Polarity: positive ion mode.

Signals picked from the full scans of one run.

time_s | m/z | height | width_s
51 | 213.123 | 5.0e3 | 5
51 | 527.093 | 7.2e3 | 3
51 | 562.066 | 7.0e3 | 3
51 | 708.165 | 5.8e3 | 3
51 | 464.098 | 2.7e4 | 3
51 | 118.065 | 2.0e4 | 4
51 | 283.024 | 1.5e4 | 6
51 | 117.057 | 6.2e3 | 4
51 | 448.120 | 4.9e3 | 3
51 | 121.064 | 1.8e4 | 4
51 | 103.054 | 6.4e3 | 4
51 | 109.064 | 6.1e3 | 4
51 | 683.118 | 5.2e3 | 3
52 | 204.064 | 2.7e4 | 3
52 | 220.026 | 6.6e3 | 4
52 | 250.054 | 6.5e3 | 4
52 | 77.039 | 5.0e3 | 4
52 | 401.103 | 1.8e4 | 3
52 | 317.998 | 1.2e4 | 5
53 | 327.029 | 5.2e3 | 4
53 | 137.046 | 2.6e4 | 6
54 | 279.092 | 8.1e3 | 3
54 | 360.025 | 9.1e3 | 6
54 | 189.522 | 5.8e3 | 5
55 | 189.007 | 1.2e4 | 3
55 | 344.057 | 1.1e4 | 5
55 | 234.065 | 5.2e3 | 3
55 | 322.076 | 1.1e4 | 5
55 | 301.144 | 6.6e3 | 3
55 | 432.240 | 6.4e3 | 2
55 | 180.516 | 6.2e3 | 5
55 | 347.147 | 6.1e3 | 3
57 | 203.034 | 5.2e3 | 6
58 | 233.112 | 2.5e4 | 2
58 | 187.107 | 5.5e3 | 2
58 | 176.037 | 3.2e4 | 3
60 | 319.155 | 2.9e4 | 3
60 | 399.111 | 2.1e4 | 3
60 | 364.138 | 1.1e4 | 3
60 | 454.218 | 1.0e4 | 3
60 | 300.007 | 8.8e3 | 5
60 | 268.020 | 7.7e3 | 4
60 | 275.090 | 7.1e3 | 5
60 | 488.196 | 6.7e3 | 3
60 | 317.115 | 6.4e3 | 3
60 | 302.151 | 5.8e3 | 3
60 | 323.128 | 5.5e3 | 4
60 | 347.149 | 3.5e4 | 3
60 | 470.184 | 2.5e4 | 3
60 | 331.172 | 7.2e3 | 3
60 | 416.260 | 7.0e3 | 3
60 | 360.181 | 6.8e3 | 3
60 | 462.196 | 6.3e3 | 3
60 | 232.029 | 5.8e3 | 5
60 | 623.262 | 5.2e3 | 3
60 | 234.065 | 1.2e4 | 4
60 | 232.026 | 5.4e3 | 4
60 | 286.026 | 5.1e3 | 2
60 | 516.186 | 5.0e3 | 3
61 | 200.077 | 1.1e4 | 4
61 | 385.127 | 9.6e3 | 6
61 | 141.000 | 2.2e4 | 1
61 | 198.941 | 2.0e4 | 2
61 | 77.038 | 1.6e4 | 1
61 | 91.054 | 1.1e4 | 1
61 | 231.904 | 9.8e3 | 4
61 | 151.035 | 9.3e3 | 52
61 | 280.096 | 8.8e3 | 2
61 | 259.989 | 7.7e3 | 2
61 | 101.950 | 5.0e3 | 53
62 | 613.159 | 2.0e4 | 6
62 | 651.105 | 6.8e3 | 6
63 | 279.092 | 7.4e3 | 2
63 | 327.055 | 6.3e3 | 7
63 | 326.057 | 3.6e4 | 4
63 | 345.031 | 1.4e4 | 4
63 | 484.116 | 1.1e4 | 4
63 | 267.056 | 6.4e3 | 4
63 | 130.049 | 5.1e3 | 4
63 | 267.059 | 6.9e3 | 3
65 | 127.051 | 8.4e3 | 3
67 | 128.951 | 1.9e4 | 79
68 | 257.975 | 5.3e3 | 7
69 | 265.083 | 7.9e3 | 3
69 | 311.123 | 6.1e3 | 5
70 | 276.143 | 1.0e4 | 5
70 | 251.065 | 5.8e3 | 5
71 | 185.023 | 5.2e3 | 14
72 | 236.073 | 2.4e4 | 3
73 | 231.907 | 4.9e3 | 2
74 | 130.966 | 1.5e4 | 77
75 | 268.103 | 1.6e4 | 5
75 | 255.945 | 7.3e3 | 8
76 | 136.062 | 1.0e4 | 6
76 | 185.114 | 4.9e3 | 6
76 | 257.975 | 5.9e3 | 4
77 | 348.070 | 1.5e4 | 6
77 | 184.003 | 5.2e3 | 22
80 | 141.959 | 2.8e4 | 76
80 | 220.023 | 5.7e3 | 11
80 | 158.961 | 6.8e3 | 25
80 | 257.979 | 6.0e3 | 3
82 | 255.945 | 8.3e3 | 12
82 | 231.907 | 5.8e3 | 3
82 | 272.936 | 4.9e3 | 5
83 | 236.070 | 2.6e4 | 14
83 | 218.151 | 1.1e4 | 6
83 | 111.010 | 5.0e3 | 53
83 | 110.009 | 3.0e4 | 70
87 | 284.099 | 3.2e4 | 5
87 | 322.055 | 1.0e4 | 8
87 | 429.066 | 6.5e3 | 6
87 | 368.049 | 6.3e3 | 4
87 | 621.119 | 5.1e3 | 4
88 | 220.999 | 3.1e4 | 6
88 | 574.162 | 2.9e4 | 5
88 | 371.050 | 1.4e4 | 6
88 | 153.058 | 1.1e4 | 6
88 | 193.003 | 8.6e3 | 6
88 | 229.152 | 8.1e3 | 4
88 | 388.042 | 5.3e3 | 5
88 | 135.030 | 1.0e4 | 6
88 | 412.076 | 6.9e3 | 7
88 | 559.392 | 1.7e4 | 4
88 | 308.047 | 1.1e4 | 9
88 | 154.022 | 6.8e3 | 6
88 | 638.109 | 5.0e3 | 5
89 | 159.027 | 1.8e4 | 9
89 | 119.035 | 1.3e4 | 6
89 | 370.029 | 6.9e3 | 6
89 | 237.989 | 6.1e3 | 6
89 | 279.096 | 5.8e3 | 2
89 | 482.997 | 5.8e3 | 6
89 | 337.063 | 5.1e3 | 6
89 | 269.086 | 8.9e3 | 3
90 | 309.043 | 7.1e3 | 9
91 | 97.992 | 3.4e4 | 52
91 | 88.952 | 2.9e4 | 1
91 | 77.038 | 2.0e4 | 1
91 | 198.940 | 1.7e4 | 2
91 | 285.102 | 1.4e4 | 1
91 | 273.955 | 1.4e4 | 50
91 | 88.022 | 1.3e4 | 1
91 | 100.111 | 1.3e4 | 1
91 | 350.835 | 1.1e4 | 2
91 | 188.917 | 1.1e4 | 2
91 | 163.027 | 1.0e4 | 2
91 | 231.908 | 1.0e4 | 14
91 | 280.096 | 9.8e3 | 2
92 | 185.023 | 5.6e3 | 10
93 | 236.073 | 2.5e4 | 5
94 | 185.114 | 5.2e3 | 5
94 | 218.151 | 1.0e4 | 22
94 | 236.070 | 2.6e4 | 12
95 | 220.026 | 5.7e3 | 3
96 | 232.927 | 6.1e3 | 27
97 | 195.965 | 5.0e3 | 7
98 | 279.092 | 6.5e3 | 14
98 | 255.945 | 8.2e3 | 7
99 | 257.975 | 6.1e3 | 5
99 | 173.078 | 2.7e4 | 5
100 | 158.961 | 7.2e3 | 8
100 | 290.945 | 8.3e3 | 40
101 | 195.965 | 4.9e3 | 2
101 | 160.987 | 1.5e4 | 51
102 | 290.086 | 2.3e4 | 5
102 | 306.060 | 1.5e4 | 5
102 | 272.933 | 5.0e3 | 12
103 | 128.019 | 2.2e4 | 52
103 | 255.942 | 7.7e3 | 3
103 | 257.975 | 7.3e3 | 2
104 | 159.969 | 1.0e4 | 52
104 | 203.034 | 9.6e3 | 47
104 | 118.122 | 9.3e3 | 43
104 | 187.056 | 5.8e3 | 50
104 | 79.018 | 8.3e3 | 50
105 | 257.975 | 6.7e3 | 4
105 | 112.050 | 9.2e3 | 3
106 | 334.029 | 7.8e3 | 4
106 | 220.999 | 7.6e3 | 3
106 | 527.164 | 2.3e4 | 3
106 | 188.066 | 2.5e4 | 3
106 | 527.159 | 2.3e4 | 3
106 | 159.027 | 2.1e4 | 5
106 | 255.942 | 7.4e3 | 2
106 | 293.072 | 6.2e3 | 5
107 | 134.117 | 1.3e4 | 8
107 | 185.023 | 6.1e3 | 18
107 | 328.146 | 5.1e3 | 5
108 | 431.141 | 6.5e3 | 3
108 | 453.122 | 8.8e3 | 3
108 | 257.979 | 6.6e3 | 3
109 | 255.945 | 8.5e3 | 4
109 | 297.109 | 1.8e4 | 3
109 | 412.254 | 5.8e3 | 4
109 | 285.667 | 5.2e3 | 3
109 | 139.018 | 6.8e3 | 50
109 | 294.045 | 5.3e3 | 2
110 | 246.206 | 5.0e3 | 3
110 | 146.060 | 2.9e4 | 3
110 | 209.092 | 2.8e4 | 3
110 | 136.074 | 1.3e4 | 3
110 | 174.054 | 9.6e3 | 3
110 | 118.064 | 9.3e3 | 2
110 | 94.065 | 6.5e3 | 3
111 | 257.975 | 5.9e3 | 2
111 | 112.978 | 5.9e3 | 53
111 | 167.013 | 8.7e3 | 51
111 | 255.942 | 7.6e3 | 3
111 | 184.002 | 6.1e3 | 24
111 | 351.164 | 1.0e4 | 2
111 | 467.577 | 6.2e3 | 2
111 | 486.546 | 5.6e3 | 2
112 | 338.048 | 1.2e4 | 2
112 | 263.354 | 7.7e3 | 2
112 | 355.538 | 7.0e3 | 2
112 | 542.067 | 3.5e4 | 2
112 | 355.039 | 3.4e4 | 2
112 | 112.050 | 3.4e4 | 2
112 | 653.110 | 3.1e4 | 2
112 | 327.061 | 3.1e4 | 2
112 | 630.083 | 2.3e4 | 2
112 | 136.062 | 2.2e4 | 2
112 | 413.203 | 1.1e4 | 3
112 | 334.520 | 1.1e4 | 2
112 | 388.009 | 9.7e3 | 2
112 | 668.030 | 8.8e3 | 2
112 | 397.014 | 8.0e3 | 2
112 | 330.058 | 7.0e3 | 2
112 | 347.049 | 4.9e3 | 2
113 | 556.004 | 9.8e3 | 2
113 | 354.030 | 2.8e4 | 2
113 | 310.176 | 2.7e4 | 7
113 | 153.041 | 1.8e4 | 2
113 | 550.120 | 9.6e3 | 2
113 | 307.065 | 9.5e3 | 2
113 | 335.058 | 7.0e3 | 2
113 | 518.056 | 7.0e3 | 2
113 | 354.532 | 5.9e3 | 3
113 | 458.271 | 5.3e3 | 2
113 | 263.068 | 1.5e4 | 4
113 | 707.050 | 9.6e3 | 2
114 | 479.578 | 1.2e4 | 2
114 | 498.556 | 8.9e3 | 2
114 | 188.067 | 1.3e4 | 3
114 | 245.058 | 8.9e3 | 3
114 | 254.161 | 6.2e3 | 3
114 | 407.235 | 5.6e3 | 2
114 | 572.138 | 3.5e4 | 2
114 | 120.879 | 2.5e4 | 2
114 | 93.070 | 2.5e4 | 3
114 | 77.038 | 2.4e4 | 2
114 | 131.049 | 2.1e4 | 3
114 | 204.032 | 1.9e4 | 3
114 | 534.193 | 1.8e4 | 2
114 | 302.003 | 1.4e4 | 3
114 | 234.059 | 1.4e4 | 3
114 | 117.057 | 1.2e4 | 2
114 | 333.991 | 1.1e4 | 3
114 | 391.094 | 1.0e4 | 2
114 | 453.064 | 9.3e3 | 2
114 | 388.086 | 9.3e3 | 2
114 | 467.080 | 7.9e3 | 2
114 | 564.152 | 6.0e3 | 1
114 | 210.051 | 5.8e3 | 3
114 | 654.103 | 5.7e3 | 3
114 | 267.029 | 1.7e4 | 3
114 | 302.000 | 1.4e4 | 2
114 | 247.128 | 1.2e4 | 3
114 | 286.574 | 7.8e3 | 2
115 | 279.096 | 1.1e4 | 4
115 | 667.083 | 5.5e3 | 2
115 | 589.142 | 1.0e4 | 2
115 | 629.134 | 9.7e3 | 3
116 | 573.143 | 1.8e4 | 2
116 | 306.049 | 1.5e4 | 2
116 | 462.102 | 1.0e4 | 2
116 | 367.150 | 3.3e4 | 2
116 | 298.115 | 2.7e4 | 2
116 | 244.165 | 2.2e4 | 3
116 | 479.288 | 9.0e3 | 1
116 | 357.248 | 1.9e4 | 2
116 | 179.128 | 8.7e3 | 1
116 | 490.283 | 5.0e3 | 2
117 | 472.282 | 1.7e4 | 2
117 | 593.302 | 1.2e4 | 3
117 | 483.276 | 1.1e4 | 2
117 | 401.214 | 1.1e4 | 2
117 | 480.255 | 8.3e3 | 1
117 | 499.117 | 8.2e3 | 2
117 | 236.073 | 7.6e3 | 3
118 | 240.102 | 2.2e4 | 2
118 | 262.083 | 7.1e3 | 2
118 | 412.750 | 5.8e3 | 2
118 | 79.018 | 5.2e3 | 22
118 | 342.165 | 3.3e4 | 2
118 | 250.093 | 2.8e4 | 2
118 | 263.596 | 1.5e4 | 2
118 | 257.979 | 5.5e3 | 3
118 | 574.129 | 6.2e3 | 2
119 | 310.128 | 1.5e4 | 3
119 | 151.061 | 8.3e3 | 1
119 | 430.203 | 6.7e3 | 2
119 | 328.136 | 6.3e3 | 3
119 | 134.117 | 5.2e3 | 89
119 | 265.080 | 3.3e4 | 2
119 | 408.221 | 1.2e4 | 2
119 | 350.703 | 9.2e3 | 2
119 | 430.209 | 7.6e3 | 2
120 | 509.223 | 6.7e3 | 2
120 | 221.093 | 9.1e3 | 3
120 | 368.144 | 5.3e3 | 1
120 | 546.805 | 1.1e4 | 2
120 | 365.542 | 9.5e3 | 2
120 | 398.208 | 5.2e3 | 3
121 | 381.701 | 2.6e4 | 2
121 | 371.237 | 6.1e3 | 2
121 | 377.522 | 5.6e3 | 2
121 | 88.952 | 2.8e4 | 2
121 | 198.939 | 1.6e4 | 2
121 | 318.878 | 1.2e4 | 2
121 | 273.955 | 1.2e4 | 24
121 | 188.917 | 1.2e4 | 2
121 | 231.909 | 1.1e4 | 8
121 | 77.038 | 1.0e4 | 1
121 | 151.035 | 1.0e4 | 20
121 | 259.991 | 7.3e3 | 2
121 | 280.095 | 6.0e3 | 1
121 | 375.217 | 5.2e3 | 1
121 | 236.070 | 7.5e3 | 5
122 | 470.707 | 1.0e4 | 2
122 | 389.243 | 5.8e3 | 1
122 | 315.678 | 2.7e4 | 2
122 | 446.197 | 9.4e3 | 2
122 | 314.139 | 8.3e3 | 2
122 | 329.672 | 7.9e3 | 2
122 | 430.229 | 7.3e3 | 3
122 | 186.119 | 5.2e3 | 2
122 | 438.213 | 5.2e3 | 2
122 | 326.145 | 5.1e3 | 1
122 | 407.689 | 7.0e3 | 2
122 | 285.152 | 6.9e3 | 2
122 | 390.188 | 5.7e3 | 3
123 | 247.128 | 2.7e4 | 3
123 | 472.239 | 1.8e4 | 3
123 | 201.123 | 9.2e3 | 3
123 | 372.688 | 6.7e3 | 2
123 | 496.580 | 6.3e3 | 2
123 | 137.046 | 5.7e3 | 2
123 | 280.119 | 5.6e3 | 3
123 | 376.171 | 5.5e3 | 2
124 | 311.124 | 1.2e4 | 2
124 | 218.151 | 5.7e3 | 11
124 | 358.696 | 3.2e4 | 2
124 | 446.906 | 8.3e3 | 2
124 | 502.249 | 7.5e3 | 2
124 | 330.931 | 5.3e3 | 2
124 | 295.130 | 3.1e4 | 2
124 | 279.092 | 7.6e3 | 11
124 | 257.975 | 6.0e3 | 4
124 | 377.666 | 5.8e3 | 2
125 | 360.202 | 1.2e4 | 2
125 | 395.906 | 1.2e4 | 3
125 | 396.732 | 5.2e3 | 4
125 | 513.095 | 2.1e4 | 2
125 | 276.028 | 5.6e3 | 2
125 | 70.013 | 5.3e3 | 69
125 | 405.159 | 1.9e4 | 2
125 | 160.986 | 1.2e4 | 211
125 | 361.170 | 8.2e3 | 2
125 | 469.725 | 6.4e3 | 2
125 | 417.246 | 6.3e3 | 2
125 | 200.121 | 6.2e3 | 2
125 | 340.073 | 4.9e3 | 2
126 | 139.018 | 8.0e3 | 131
126 | 439.186 | 5.6e3 | 3
126 | 320.854 | 5.4e3 | 3
127 | 220.117 | 2.8e4 | 2
127 | 242.100 | 9.8e3 | 2
127 | 195.122 | 5.7e3 | 2
127 | 449.206 | 6.4e3 | 2
127 | 236.073 | 6.0e3 | 7
128 | 367.704 | 7.8e3 | 2
128 | 189.121 | 5.2e3 | 2
128 | 334.111 | 3.0e4 | 2
128 | 180.088 | 1.3e4 | 2
128 | 252.071 | 1.1e4 | 3
128 | 367.956 | 6.3e3 | 2
128 | 312.129 | 5.7e3 | 2
128 | 489.937 | 5.6e3 | 3
128 | 350.085 | 5.1e3 | 2
128 | 327.161 | 1.1e4 | 3
128 | 310.176 | 1.0e4 | 3
129 | 406.200 | 2.7e4 | 2
129 | 201.123 | 2.0e4 | 3
129 | 229.118 | 1.4e4 | 3
129 | 307.504 | 1.2e4 | 2
129 | 347.851 | 1.1e4 | 2
129 | 450.261 | 9.5e3 | 2
129 | 283.788 | 9.2e3 | 2
